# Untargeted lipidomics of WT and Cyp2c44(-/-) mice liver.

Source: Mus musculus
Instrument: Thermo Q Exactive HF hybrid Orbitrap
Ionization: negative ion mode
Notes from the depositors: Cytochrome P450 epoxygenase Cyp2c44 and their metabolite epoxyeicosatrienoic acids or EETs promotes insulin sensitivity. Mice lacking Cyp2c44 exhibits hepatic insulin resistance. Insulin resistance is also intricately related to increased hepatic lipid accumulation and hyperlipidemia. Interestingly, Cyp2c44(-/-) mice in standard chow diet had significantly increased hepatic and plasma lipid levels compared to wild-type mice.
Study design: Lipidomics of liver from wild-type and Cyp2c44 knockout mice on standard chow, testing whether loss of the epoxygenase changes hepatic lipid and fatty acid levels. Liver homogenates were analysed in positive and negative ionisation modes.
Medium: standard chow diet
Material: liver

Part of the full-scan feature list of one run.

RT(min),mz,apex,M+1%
1.70,450.1625,3.0e5,-
1.70,287.1871,2.9e5,-
1.70,231.9320,2.5e5,-
1.70,365.1979,2.1e5,-
1.70,508.2407,1.9e5,-
1.70,478.1933,1.9e5,-
1.70,677.3757,1.7e5,-
1.71,465.1966,5.2e5,-
1.71,239.1293,4.5e5,-
1.71,471.2606,3.6e5,-
1.71,453.1915,3.4e5,-
1.71,393.1692,3.0e5,-
1.71,457.2257,3.0e5,-
1.71,552.2683,2.7e5,-
1.71,508.2042,2.5e5,-
1.71,419.2658,2.5e5,-
1.71,482.1897,2.2e5,-
1.71,496.2054,1.9e5,-
1.71,581.2790,1.9e5,-
1.71,490.1939,1.8e5,-
1.71,469.2231,1.6e5,-
1.73,391.2136,1.2e6,-
1.73,329.2343,1.0e6,-
1.73,403.2344,5.2e5,-
1.73,547.3129,4.9e5,-
1.73,315.1819,4.9e5,-
1.73,437.1959,3.0e5,-
1.73,492.2090,2.9e5,-
1.73,464.2145,2.5e5,-
1.73,475.2918,2.4e5,-
1.73,497.2173,1.9e5,-
1.73,466.2296,1.9e5,-
1.73,596.2952,1.6e5,-
1.73,467.2284,1.5e5,-
1.75,401.2189,8.0e5,-
1.75,381.1333,6.8e5,-
1.75,408.1522,5.5e5,-
1.75,341.1979,4.1e5,-
1.75,451.2113,3.2e5,-
1.75,226.9666,3.0e5,-
1.75,527.2676,2.5e5,-
1.75,506.2249,2.4e5,-
1.75,478.2311,2.4e5,-
1.75,538.2526,2.4e5,-
1.75,345.2291,2.3e5,-
1.75,464.1779,2.3e5,-
1.75,511.2340,2.3e5,-
1.75,435.1800,2.2e5,-
1.75,520.2416,2.2e5,-
1.75,605.3546,2.2e5,-
1.75,221.1187,2.0e5,-
1.75,462.1982,2.0e5,-
1.75,536.2363,2.0e5,-
1.75,434.1674,2.0e5,-
1.75,516.2513,1.7e5,-
1.75,554.2467,1.6e5,-
1.75,534.2209,1.5e5,-
1.75,494.2701,1.4e5,-
1.77,413.2189,1.1e6,25
1.77,498.2911,8.7e5,37
1.77,323.1512,6.1e5,-
1.77,253.1450,5.3e5,-
1.77,439.1753,4.9e5,-
1.77,343.2135,4.4e5,-
1.77,466.1930,4.2e5,-
1.77,524.2364,2.5e5,-
1.77,457.2626,2.4e5,-
1.77,550.2542,2.3e5,-
1.77,564.2684,1.6e5,-
1.77,610.3094,1.3e5,-
1.79,311.1510,5.5e5,-
1.79,383.2087,3.7e5,-
1.79,360.1761,2.2e5,-
1.79,498.2210,2.2e5,-
1.79,705.3709,1.3e5,-
1.81,335.1275,4.2e5,-
1.81,606.2803,1.7e5,-
1.81,562.2518,1.5e5,-
1.83,299.1874,1.1e6,-
1.83,337.1671,4.0e5,-
1.83,446.2055,1.5e5,-
1.83,556.2629,1.4e5,-
1.83,419.1857,1.3e5,-
1.85,329.2344,1.0e6,20
1.85,455.2073,3.0e5,-
1.85,482.2250,2.7e5,-
1.85,214.9695,1.7e5,-
1.87,272.9594,1.2e6,29
1.87,343.1772,1.1e6,-
1.87,499.3085,8.9e5,-
1.87,241.1450,8.8e5,-
1.87,415.2159,5.3e5,-
1.87,473.2577,4.4e5,-
1.87,493.1879,2.5e5,-
1.87,471.2019,1.9e5,-
1.87,267.1606,1.7e5,-
1.87,472.2623,1.6e5,-
1.89,325.2031,6.2e5,19
1.89,311.1876,3.0e5,-
1.89,569.2745,1.0e5,-
1.91,439.2346,1.0e6,-
1.91,497.2925,5.5e5,-
1.91,533.2970,2.9e5,-
1.91,531.2989,2.1e5,-
1.91,513.2490,2.1e5,-
1.91,386.9404,1.4e5,-
1.91,566.2848,1.2e5,-
1.93,271.1920,5.8e5,-
1.93,269.1763,5.1e5,-
1.93,313.2033,4.2e5,-
1.93,213.1501,3.7e5,-
1.93,453.1743,1.4e5,-
1.93,307.1565,1.2e5,-
1.95,553.2482,2.1e5,-
1.95,209.1188,1.8e5,-
1.95,340.9474,1.3e5,-
1.97,369.1566,1.2e6,-
1.97,363.1944,2.2e5,-
1.99,447.1889,4.5e5,-
1.99,395.2084,1.7e5,-
1.99,476.2498,1.5e5,-
1.99,390.2135,1.3e5,-
2.01,253.1451,1.2e6,-
2.01,353.2345,1.0e6,25
2.01,375.2186,7.7e5,23
2.01,285.2079,7.5e5,-
2.01,281.1766,6.7e5,-
2.01,351.2189,6.6e5,-
2.01,373.2241,5.7e5,-
2.01,391.2136,5.7e5,-
2.01,383.2451,5.0e5,-
2.01,399.2399,4.6e5,-
2.01,429.2497,4.6e5,-
2.01,355.2138,4.1e5,-
2.01,457.2819,3.9e5,-
2.01,431.2661,3.8e5,-
2.01,369.2294,3.5e5,-
2.01,487.2918,3.4e5,-
2.01,455.2660,3.3e5,-
2.01,339.2187,3.1e5,-
2.01,580.3267,3.0e5,-
2.01,381.2294,3.0e5,-
2.01,349.2032,3.0e5,-
2.01,423.2033,3.0e5,-
2.01,411.2399,3.0e5,-
2.01,527.2863,2.9e5,-
2.01,401.2555,2.7e5,-
2.01,531.3177,2.4e5,-
2.01,351.1827,2.3e5,-
2.01,425.2556,2.3e5,-
2.01,483.2597,2.3e5,-
2.01,555.2791,2.3e5,-
2.01,541.3027,2.3e5,-
2.01,573.3280,2.2e5,-
2.01,301.2031,2.2e5,-
2.01,453.2496,2.2e5,-
2.01,395.2450,2.2e5,-
2.01,353.1983,2.1e5,-
2.01,207.1031,2.1e5,-
2.01,459.2980,2.1e5,-
2.01,555.3161,2.1e5,-
2.01,615.3385,2.1e5,-
2.01,483.2966,2.1e5,-
2.01,587.3445,2.0e5,-
2.01,571.3115,2.0e5,-
2.01,585.3284,2.0e5,-
2.01,489.3074,1.9e5,-
2.01,497.2752,1.9e5,-
2.01,511.2902,1.9e5,-
2.01,647.3644,1.8e5,-
2.01,319.1925,1.8e5,-
2.01,287.2235,1.8e5,-
2.01,403.2714,1.8e5,-
2.01,499.2908,1.7e5,-
2.01,387.2402,1.7e5,-
2.01,511.2547,1.7e5,-
2.01,359.2444,1.7e5,-
2.01,589.3611,1.6e5,-
2.01,247.1344,1.6e5,-
2.01,689.3753,1.6e5,-
2.01,525.3072,1.6e5,-
2.01,421.2236,1.6e5,-
2.01,659.3654,1.6e5,-
2.01,613.3210,1.6e5,-
2.01,569.2960,1.5e5,-
2.01,583.3111,1.5e5,-
2.01,665.3759,1.4e5,-
2.01,525.2704,1.4e5,-
2.01,520.2768,1.4e5,-
2.01,467.2641,1.4e5,-
2.01,558.3010,1.3e5,-
2.01,423.2397,1.3e5,-
2.01,636.3282,1.2e5,-
2.01,597.2913,1.1e5,-
2.01,649.3804,1.1e5,-
2.01,719.3501,1.1e5,-
2.01,661.3802,1.1e5,-
2.03,327.2189,1.2e6,20
2.03,283.1923,1.1e6,18
2.03,341.1616,1.0e6,19
